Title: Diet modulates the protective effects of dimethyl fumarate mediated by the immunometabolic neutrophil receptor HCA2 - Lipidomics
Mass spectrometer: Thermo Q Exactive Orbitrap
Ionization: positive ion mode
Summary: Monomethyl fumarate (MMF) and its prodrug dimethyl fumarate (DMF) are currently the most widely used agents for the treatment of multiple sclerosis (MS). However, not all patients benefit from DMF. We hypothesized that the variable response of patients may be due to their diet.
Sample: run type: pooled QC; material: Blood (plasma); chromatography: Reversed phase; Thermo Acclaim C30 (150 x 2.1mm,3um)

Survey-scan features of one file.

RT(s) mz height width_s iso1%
1083 895.7371 5.2e5 35 -
1083 921.7528 4.7e5 17 62
1083 575.5037 1.1e5 15 35
1085 917.7218 5.4e5 20 62
1085 817.6095 1.3e5 6 60
1085 737.5765 1.3e5 12 48
1086 793.6333 1.6e6 10 55
1086 788.6781 1.4e6 10 53
1086 891.7061 3.7e5 14 63
1086 657.5808 3.4e5 10 46
1086 912.7668 2.9e5 21 65
1086 886.7515 2.0e5 12 63
1086 809.6094 1.9e5 10 -
1086 599.5046 1.7e5 12 37
1086 843.7353 1.3e5 16 56
1086 491.4105 1.0e5 10 -
1088 721.5794 3.4e5 12 47
1088 699.5974 3.0e5 12 44
1088 837.6555 1.4e5 10 49
1089 711.5703 4.2e5 19 50
1091 703.5866 9.5e5 9 44
1091 698.6311 5.4e5 9 47
1091 846.6964 2.4e5 21 53
1091 481.4261 1.4e5 9 35
1091 719.5607 8.9e4 9 43
1092 872.7120 4.1e5 19 57
1092 729.6023 3.9e5 12 50
1092 316.1882 1.7e5 133 -
1094 817.6343 9.6e5 9 57
1094 812.6788 7.3e5 9 67
1094 1068.3527 6.1e5 9 104
1094 724.6469 2.5e5 11 49
1094 833.6095 1.5e5 9 81
1094 413.2661 1.1e5 53 -
1095 940.7434 6.8e5 9 66
1095 843.6491 1.6e5 13 51
1095 838.6948 1.3e5 17 50
1097 945.6964 7.4e5 12 68
1097 888.7664 2.1e5 17 62
1097 915.7857 1.9e5 18 -
1097 961.6702 1.5e5 11 74
1097 966.7566 1.0e5 16 -
1098 1203.3384 8.0e5 10 101
1098 1202.3376 6.7e5 10 -
1098 995.7123 3.3e5 10 70
1098 990.7546 2.7e5 10 64
1098 1045.7275 1.4e5 9 77
1098 1040.7699 1.4e5 9 68
1098 919.6809 1.3e5 12 69
1100 914.7258 1.1e5 12 67
1101 674.6427 1.1e6 9 49
1101 652.6607 7.0e5 9 45
1101 939.7056 2.7e5 11 50
1101 934.7505 2.2e5 11 71
1101 634.6502 1.3e5 8 41
1101 622.6499 1.1e5 8 45
1103 846.7314 1.9e5 9 56
1103 890.7803 1.4e5 24 -
1103 920.8426 1.1e5 51 -
1103 867.7052 1.1e5 15 46
1103 856.7488 8.6e4 14 -
1104 833.5840 1.1e6 9 55
1104 869.6632 7.0e5 10 61
1104 864.7081 7.0e5 10 52
1104 840.6847 4.2e5 9 70
1104 896.7413 3.0e5 33 -
1104 1612.2335 2.0e5 7 134
1104 869.7214 1.9e5 33 61
1104 713.5498 1.5e5 9 48
1104 885.6368 1.2e5 9 53
1104 777.6186 1.1e5 9 56
1104 645.4877 9.9e4 9 45
1106 854.6765 5.5e5 9 63
1106 853.6818 2.6e5 9 -
1106 755.6167 1.0e5 17 48
1107 882.7637 9.8e4 18 -
1109 967.8191 1.9e5 14 59
1109 941.8074 9.9e4 13 80
1110 687.5690 2.3e5 16 48
1110 1012.7698 1.1e5 9 58
1112 686.6423 6.6e5 9 50
1112 646.6499 2.4e5 9 51
1112 664.6606 1.2e5 9 45
1113 793.6317 1.2e6 10 50
1113 788.6754 8.6e5 13 56
1113 809.6082 1.2e5 7 -
1115 971.7092 3.4e6 8 71
1115 987.6841 6.3e5 8 64
1115 933.9064 1.8e5 8 -
1115 937.6679 1.6e5 8 -
1116 895.6771 9.4e5 12 73
1116 1021.7254 5.4e5 7 74
1116 820.6505 2.2e5 8 19
1118 966.7535 3.8e6 12 63
1118 890.7219 1.2e6 12 63
1118 921.6929 1.1e6 19 58
1118 1016.7667 7.6e5 9 81
1118 893.7194 4.8e5 9 -
1120 743.5585 3.3e5 10 -
1120 920.7362 3.1e5 17 -
